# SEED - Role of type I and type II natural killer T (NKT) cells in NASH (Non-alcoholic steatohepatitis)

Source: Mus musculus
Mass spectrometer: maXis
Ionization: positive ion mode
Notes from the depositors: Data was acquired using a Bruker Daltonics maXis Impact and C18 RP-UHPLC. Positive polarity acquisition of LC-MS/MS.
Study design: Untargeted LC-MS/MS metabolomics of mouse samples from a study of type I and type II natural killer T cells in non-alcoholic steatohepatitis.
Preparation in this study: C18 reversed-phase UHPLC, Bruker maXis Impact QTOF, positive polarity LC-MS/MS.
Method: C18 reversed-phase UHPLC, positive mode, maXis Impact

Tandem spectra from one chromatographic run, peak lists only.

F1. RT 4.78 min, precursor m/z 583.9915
ions <- data.frame(moz = c(569.2983, 567.2745, 560.2832, 559.9474, 525.2722, 481.2468, 437.2217, 393.1971, 349.1728, 305.1482, 277.0876, 261.1238, 233.0603, 221.1314, 177.1065, 155.0649, 137.0547, 134.0852, 133.0816, 113.0564, 89.0575, 87.0415),
  intensity = c(241, 147, 97, 97, 295, 318, 227, 195, 133, 130, 78, 87, 93, 69, 348, 91, 119, 78, 1000, 73, 846, 186))

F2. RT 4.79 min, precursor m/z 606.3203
ions <- data.frame(moz = c(606.3116, 604.6398, 604.3058, 603.9716, 589.2990, 570.2984, 569.2977, 526.2729, 525.2716, 482.2502, 481.2471, 437.2217, 393.1968, 349.1725, 305.1487, 261.1209, 177.1063, 144.0729, 133.0817, 111.0410, 89.0573, 87.0418),
  intensity = c(1000, 385, 790, 754, 64, 108, 383, 97, 409, 109, 437, 279, 213, 164, 128, 82, 242, 109, 632, 64, 460, 132))

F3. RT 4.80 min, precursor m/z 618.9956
ions <- data.frame(moz = c(614.3232, 613.3201, 570.2982, 569.2950, 557.9993, 539.9884, 526.2732, 525.2702, 482.2486, 481.2456, 477.9734, 437.2200, 393.1955, 349.1710, 305.1458, 261.1211, 221.1307, 177.1065, 144.0714, 133.0813, 89.0570, 87.0416),
  intensity = c(97, 446, 196, 661, 96, 233, 179, 694, 168, 666, 112, 428, 414, 309, 186, 160, 106, 456, 121, 1000, 790, 197))

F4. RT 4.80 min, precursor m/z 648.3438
ions <- data.frame(moz = c(614.3221, 613.3197, 570.2964, 569.2950, 526.2731, 525.2704, 482.2504, 481.2455, 437.2204, 393.1974, 349.1717, 305.1456, 261.1210, 221.1294, 177.1057, 155.0649, 144.0724, 133.0814, 89.0573, 87.0419),
  intensity = c(155, 516, 163, 745, 181, 724, 136, 508, 456, 253, 281, 185, 99, 94, 438, 98, 138, 1000, 649, 179))

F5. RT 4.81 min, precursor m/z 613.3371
ions <- data.frame(moz = c(596.9561, 596.6208, 591.2989, 589.2932, 569.2956, 525.2705, 481.2446, 437.2215, 393.1954, 349.1729, 305.1457, 277.0859, 261.1213, 221.1300, 177.1067, 155.0650, 137.0553, 133.0812, 113.0568, 111.0401, 89.0572, 87.0417),
  intensity = c(99, 133, 84, 131, 279, 336, 313, 198, 181, 125, 85, 105, 80, 90, 364, 88, 79, 1000, 81, 105, 742, 180))

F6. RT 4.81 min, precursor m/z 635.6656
ions <- data.frame(moz = c(635.6605, 633.9883, 633.6548, 633.3203, 614.3237, 613.3203, 570.2997, 569.2957, 526.2731, 525.2708, 482.2489, 481.2458, 437.2202, 393.1963, 349.1726, 305.1475, 261.1213, 177.1060, 144.0723, 133.0815, 89.0574, 87.0413),
  intensity = c(1000, 421, 711, 767, 99, 244, 87, 388, 89, 391, 96, 331, 250, 197, 126, 99, 65, 217, 70, 555, 358, 119))

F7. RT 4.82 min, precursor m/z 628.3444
ions <- data.frame(moz = c(613.3195, 611.6341, 611.2954, 604.3045, 570.2974, 569.2946, 526.2719, 525.2701, 481.2449, 437.2215, 393.1964, 349.1704, 305.1476, 277.0878, 233.0615, 177.1063, 137.0547, 134.0849, 133.0815, 131.0658, 89.0573, 87.0416),
  intensity = c(297, 153, 174, 119, 98, 392, 95, 412, 368, 281, 195, 134, 134, 116, 118, 386, 97, 126, 1000, 137, 864, 218))

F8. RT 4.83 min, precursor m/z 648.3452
ions <- data.frame(moz = c(646.3198, 614.3246, 613.3222, 611.2982, 570.3008, 569.2960, 526.2722, 525.2717, 482.2474, 481.2464, 438.2235, 437.2217, 393.1960, 349.1707, 305.1478, 277.0874, 221.1306, 177.1062, 144.0734, 133.0815, 89.0575, 87.0422),
  intensity = c(103, 129, 566, 97, 198, 707, 179, 633, 158, 654, 92, 471, 310, 279, 205, 92, 108, 447, 170, 1000, 894, 223))

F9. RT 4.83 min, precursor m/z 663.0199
ions <- data.frame(moz = c(661.3273, 658.3497, 657.3436, 614.3236, 613.3210, 570.3047, 569.2969, 526.2760, 525.2715, 482.2495, 481.2461, 438.2258, 437.2219, 393.1974, 349.1704, 305.1474, 177.1062, 166.0853, 144.0718, 133.0816, 89.0574, 87.0419),
  intensity = c(146, 108, 310, 167, 452, 178, 618, 174, 643, 129, 523, 106, 385, 316, 214, 176, 409, 118, 180, 1000, 696, 180))

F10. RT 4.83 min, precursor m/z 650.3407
ions <- data.frame(moz = c(650.3364, 648.6650, 648.3292, 647.9952, 633.3198, 614.3233, 613.3209, 570.2997, 569.2966, 526.2728, 525.2706, 482.2485, 481.2455, 437.2212, 393.1977, 349.1716, 305.1484, 177.1060, 144.0719, 133.0817, 89.0576, 87.0420),
  intensity = c(1000, 423, 806, 749, 72, 88, 281, 101, 399, 107, 380, 84, 331, 266, 209, 160, 110, 260, 73, 563, 449, 104))

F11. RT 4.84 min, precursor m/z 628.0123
ions <- data.frame(moz = c(614.3266, 613.3198, 611.6279, 611.2971, 605.9777, 604.6408, 604.3032, 603.9711, 570.3001, 569.2969, 525.2698, 481.2456, 437.2219, 393.1962, 349.1714, 305.1464, 177.1064, 155.0646, 133.0818, 111.0403, 89.0575, 87.0418),
  intensity = c(103, 250, 144, 232, 134, 87, 151, 130, 104, 361, 376, 370, 248, 184, 189, 123, 334, 93, 1000, 87, 770, 152))

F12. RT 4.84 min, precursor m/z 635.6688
ions <- data.frame(moz = c(635.6604, 633.9879, 633.6553, 633.3206, 618.6497, 614.3251, 613.3197, 570.2974, 569.2973, 526.2726, 525.2711, 482.2521, 481.2465, 437.2197, 393.1966, 349.1710, 305.1478, 233.0599, 177.1062, 133.0816, 89.0576, 87.0419),
  intensity = c(1000, 412, 765, 844, 82, 100, 301, 90, 393, 115, 444, 76, 375, 286, 276, 167, 94, 83, 286, 632, 504, 123))
